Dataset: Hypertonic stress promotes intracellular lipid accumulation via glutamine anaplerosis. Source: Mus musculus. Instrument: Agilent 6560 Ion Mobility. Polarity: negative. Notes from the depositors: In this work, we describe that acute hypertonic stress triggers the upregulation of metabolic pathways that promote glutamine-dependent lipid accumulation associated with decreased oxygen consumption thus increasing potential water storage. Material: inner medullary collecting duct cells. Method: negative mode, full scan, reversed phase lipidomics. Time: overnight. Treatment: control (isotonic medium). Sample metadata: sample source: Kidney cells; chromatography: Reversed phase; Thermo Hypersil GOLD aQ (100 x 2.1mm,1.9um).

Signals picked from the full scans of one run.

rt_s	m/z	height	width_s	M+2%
672	535.5071	8.9e3	8	-
673	553.4830	1.4e4	11	-
673	176.9978	1.3e4	124	-
673	508.4804	1.0e4	11	-
673	483.3674	9.8e3	9	-
675	918.5468	1.6e4	7	-
675	129.0185	8.7e3	5	-
676	165.0188	2.2e4	8	-
676	734.4831	1.1e4	14	-
677	815.0488	9.1e3	68	-
677	659.0316	8.7e3	7	-
677	775.0445	8.1e3	4	-
678	349.0059	1.1e4	64	-
679	664.4186	9.8e3	7	-
679	222.9991	8.8e3	28	-
679	252.9908	8.7e3	38	-
679	791.0455	8.6e3	68	-
679	855.0532	8.2e3	28	-
680	226.9966	1.2e4	51	-
680	551.0257	1.1e4	67	-
680	254.9871	1.1e4	35	-
680	683.0372	9.7e3	66	-
680	413.0095	9.7e3	6	-
681	813.5363	1.6e4	11	-
681	661.0342	1.1e4	32	-
681	825.0494	9.0e3	70	-
682	685.5282	1.4e4	11	-
682	401.0095	1.3e4	57	-
682	423.0107	1.3e4	66	-
682	230.9963	1.1e4	10	-
682	345.0085	1.1e4	66	-
682	427.0143	1.1e4	65	-
682	381.0073	1.0e4	8	-
682	304.9963	1.0e4	7	-
682	517.0205	9.9e3	61	-
682	273.0149	9.4e3	11	-
682	1475.0749	9.2e3	7	-
682	265.0089	9.1e3	20	-
682	276.9996	8.6e3	7	-
682	216.9923	8.2e3	28	-
683	867.5381	1.8e4	11	-
683	391.0059	1.4e4	62	-
683	204.9905	1.3e4	53	-
683	355.0124	1.2e4	14	-
683	483.0181	1.2e4	33	-
683	331.0014	1.2e4	12	-
683	367.0092	1.1e4	10	-
683	333.0059	1.0e4	13	-
683	403.0123	1.0e4	15	-
683	293.0001	1.0e4	36	-
683	709.0378	1.0e4	69	-
683	667.0358	9.9e3	66	-
683	264.9951	9.8e3	8	-
683	661.4628	9.6e3	7	-
683	439.0146	9.1e3	15	-
683	180.9905	9.1e3	43	-
683	162.9823	8.8e3	25	-
684	247.0001	1.1e4	61	-
684	499.0187	1.1e4	68	-
684	241.0072	1.1e4	13	-
684	501.0217	1.1e4	64	-
684	625.0315	1.1e4	69	-
684	313.0055	1.1e4	66	-
684	315.0049	9.6e3	53	-
684	303.0032	9.6e3	17	-
684	272.9964	9.4e3	11	-
684	347.0058	9.4e3	61	-
684	475.0216	9.0e3	17	-
684	228.9907	7.8e3	49	-
685	373.0093	1.5e4	66	-
685	259.0010	1.4e4	53	-
685	236.9968	1.3e4	62	-
685	451.0147	1.1e4	65	-
685	385.0097	1.1e4	66	-
685	461.0170	1.1e4	66	-
685	295.0037	1.0e4	26	-
685	509.0219	1.0e4	66	-
685	503.0200	9.8e3	66	-
685	284.9978	9.6e3	8	-
685	757.0435	9.5e3	69	-
685	209.0032	9.4e3	27	-
685	525.0269	9.2e3	10	-
685	327.0038	8.9e3	9	-
686	291.0050	1.4e4	53	-
686	194.9895	1.3e4	53	-
686	757.5021	1.3e4	10	-
686	547.0240	1.3e4	66	-
686	192.9907	1.2e4	64	-
686	299.0009	1.2e4	41	-
686	337.0039	1.1e4	17	-
686	505.0188	1.1e4	68	-
686	519.0228	1.1e4	68	-
686	393.0095	1.1e4	65	-
686	389.0096	1.1e4	66	-
686	467.0157	1.1e4	68	-
686	257.0029	1.0e4	50	-
687	816.5022	1.7e4	10	-
687	383.0111	1.3e4	67	-
687	415.0135	1.3e4	66	-
687	379.0079	1.1e4	66	-
687	806.5025	1.1e4	17	-
687	289.0065	1.1e4	43	-
687	565.0248	1.1e4	13	-
687	595.0267	1.0e4	68	-
687	419.0129	1.0e4	63	-
687	274.9986	1.0e4	52	-
687	244.9849	9.2e3	11	-
687	489.0176	9.2e3	67	-
687	765.5076	7.9e3	16	-
688	540.4634	2.2e4	8	-
688	341.0046	1.5e4	52	-
688	280.9981	1.3e4	64	-
688	431.0108	1.2e4	64	-
688	441.0120	9.9e3	64	-
688	186.9993	9.4e3	42	-
688	547.5084	8.2e3	10	-
689	319.0019	1.5e4	65	-
689	242.9873	1.1e4	9	-
689	925.5047	1.1e4	6	-
689	804.5182	1.1e4	10	-
689	1478.0448	1.1e4	12	-
689	305.0060	1.1e4	6	-
689	771.0446	9.8e3	67	-
689	779.0454	9.0e3	64	-
689	585.0277	8.9e3	63	-
689	243.0041	8.4e3	9	-
690	264.9915	1.3e4	20	-
690	469.0187	1.2e4	67	-
690	535.0219	1.0e4	55	-
690	637.0327	9.3e3	68	-
690	553.0247	9.1e3	62	-
691	301.0042	1.3e4	64	-
691	511.0229	1.1e4	49	-
691	1587.0482	1.1e4	7	62
691	645.0307	9.8e3	65	-
691	294.9962	9.4e3	9	-
691	245.0024	9.0e3	15	-
691	277.0002	8.6e3	9	-
691	943.0600	7.5e3	59	-
692	479.0211	1.1e4	30	-
692	493.0206	1.1e4	66	-
692	367.0089	1.0e4	35	-
692	649.0336	9.4e3	64	-
692	715.5096	8.7e3	15	-
692	1144.9249	7.9e3	47	-
692	232.9848	7.7e3	22	-
692	216.9899	7.6e3	10	-
693	1504.0577	1.3e4	18	49
693	377.0091	1.1e4	63	-
693	475.0181	1.1e4	41	-
693	304.9983	9.9e3	5	-
693	267.0000	9.4e3	8	-
693	867.0530	9.0e3	64	-
693	791.5202	8.9e3	26	-
694	1613.0625	1.4e4	10	62
694	731.0410	1.1e4	61	-
694	623.0327	1.1e4	66	-
694	689.0380	1.0e4	68	-
694	439.0137	1.0e4	51	-
694	575.0274	9.9e3	31	-
694	743.0424	9.6e3	51	-
694	805.0465	8.9e3	68	-
694	911.5527	8.6e3	14	-
694	311.0044	8.6e3	42	-
694	259.1180	8.1e3	22	-
695	951.5198	1.9e4	10	-
695	664.4186	1.7e4	10	-
695	694.4301	1.3e4	8	-
695	561.0266	1.1e4	67	-
695	449.0145	1.1e4	68	-
695	361.0084	1.1e4	65	-
695	627.0315	1.1e4	66	-
695	343.0046	1.0e4	50	-
695	693.4693	9.7e3	6	-
695	719.0410	9.5e3	68	-
695	827.0497	8.3e3	57	-
695	947.0591	7.8e3	46	-
696	473.0155	1.1e4	67	-
696	417.0123	1.1e4	65	-
696	527.0227	1.1e4	67	-
696	549.0225	1.0e4	68	-
696	567.0248	1.0e4	68	-
696	651.0341	1.0e4	68	-
696	241.0050	8.9e3	9	-
696	863.0531	8.4e3	63	-
696	250.9943	7.7e3	11	-
696	989.0633	7.5e3	38	-
697	339.3262	1.8e4	7	-
697	405.0135	1.3e4	66	-
697	331.0016	1.2e4	33	-
697	395.0102	1.2e4	65	-
697	707.0393	1.1e4	66	-
697	633.0327	1.1e4	68	-
697	353.0067	1.1e4	60	-
697	613.0291	1.1e4	69	-
697	365.0101	1.0e4	54	-
697	619.0305	1.0e4	66	-
697	621.0326	9.9e3	67	-
697	777.0439	9.6e3	62	-
697	737.0416	9.6e3	70	-
